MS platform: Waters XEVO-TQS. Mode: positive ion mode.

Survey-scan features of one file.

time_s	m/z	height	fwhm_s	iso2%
643	124.959	5.8e6	38	-
645	376.787	6.3e6	12	-
645	389.326	5.4e6	16	-
647	377.291	6.1e6	24	-
647	141.850	6.0e6	126	-
647	388.822	5.5e6	16	-
647	240.734	5.5e6	44	-
647	389.263	4.9e6	14	-
649	408.671	6.5e6	84	-
649	241.238	5.6e6	12	-
651	141.787	6.3e6	98	-
651	142.165	6.2e6	104	-
651	141.724	5.7e6	98	-
651	389.200	5.4e6	28	-
653	401.866	5.8e6	16	-
653	125.148	5.8e6	24	-
653	124.896	5.3e6	24	-
655	141.661	5.8e6	108	-
655	351.077	5.2e6	90	-
657	318.624	7.7e6	76	-
657	320.137	5.6e6	60	-
657	319.381	5.5e6	36	-
657	317.868	4.8e6	24	-
659	409.364	8.1e6	126	-
659	328.203	5.2e6	14	-
663	373.762	5.5e6	22	-
663	318.372	5.4e6	40	-
663	346.666	5.1e6	12	-
663	280.814	4.6e6	18	-
665	365.003	6.1e6	82	-
665	408.545	5.4e6	40	-
667	350.888	5.1e6	86	-
667	351.014	5.0e6	90	-
667	350.951	4.9e6	106	-
667	90.671	4.7e6	24	-
667	241.364	4.6e6	18	-
667	364.940	4.6e6	112	-
667	317.994	4.6e6	44	-
669	318.877	8.2e6	66	-
669	319.318	6.1e6	96	-
669	318.183	5.7e6	40	-
669	351.140	5.2e6	86	-
669	376.283	5.0e6	16	-
669	318.057	4.6e6	24	-
669	351.266	4.6e6	70	-
669	401.803	4.4e6	22	-
669	499.153	4.4e6	22	-
671	365.129	6.3e6	62	-
671	350.825	5.5e6	72	-
671	132.459	4.4e6	16	-
671	241.238	4.3e6	30	-
673	408.860	7.5e6	132	-
673	408.734	6.5e6	60	-
673	258.947	5.2e6	36	-
673	260.774	4.9e6	86	-
675	409.301	8.1e6	124	-
675	409.490	5.0e6	48	-
675	365.066	4.9e6	112	-
677	141.472	5.7e6	88	-
677	376.661	5.1e6	34	-
677	259.199	4.6e6	10	-
677	377.228	4.3e6	80	-
677	377.102	4.1e6	20	-
679	402.559	4.2e6	12	-
679	402.622	4.0e6	10	-
683	125.148	4.1e6	8	-
685	183.069	1.0e7	203	-
685	261.026	5.7e6	54	-
685	350.699	5.1e6	80	-
685	350.762	4.9e6	30	-
685	320.074	4.1e6	32	-
689	328.014	4.8e6	32	-
689	260.648	4.7e6	66	-
691	364.814	5.8e6	70	-
691	364.625	5.1e6	82	-
693	364.877	5.4e6	100	-
693	328.140	3.8e6	24	-
695	182.628	8.8e6	189	-
695	172.922	4.4e6	90	-
695	172.859	3.9e6	100	-
697	182.817	1.0e7	207	-
697	376.598	5.1e6	40	-
697	320.200	4.8e6	76	-
697	373.825	3.7e6	20	-
699	317.301	4.6e6	102	-
701	182.943	9.7e6	213	-
701	173.111	3.9e6	82	-
701	320.263	3.7e6	70	-
703	173.048	4.3e6	84	-
705	142.102	7.0e6	92	-
705	306.525	4.4e6	28	-
705	319.381	4.1e6	70	-
705	166.808	4.0e6	58	-
705	166.871	3.6e6	56	-
705	318.057	3.6e6	22	-
705	327.699	3.4e6	20	-
707	155.086	4.0e6	72	-
707	172.796	3.6e6	70	-
707	240.734	3.6e6	16	-
707	124.770	3.2e6	46	-
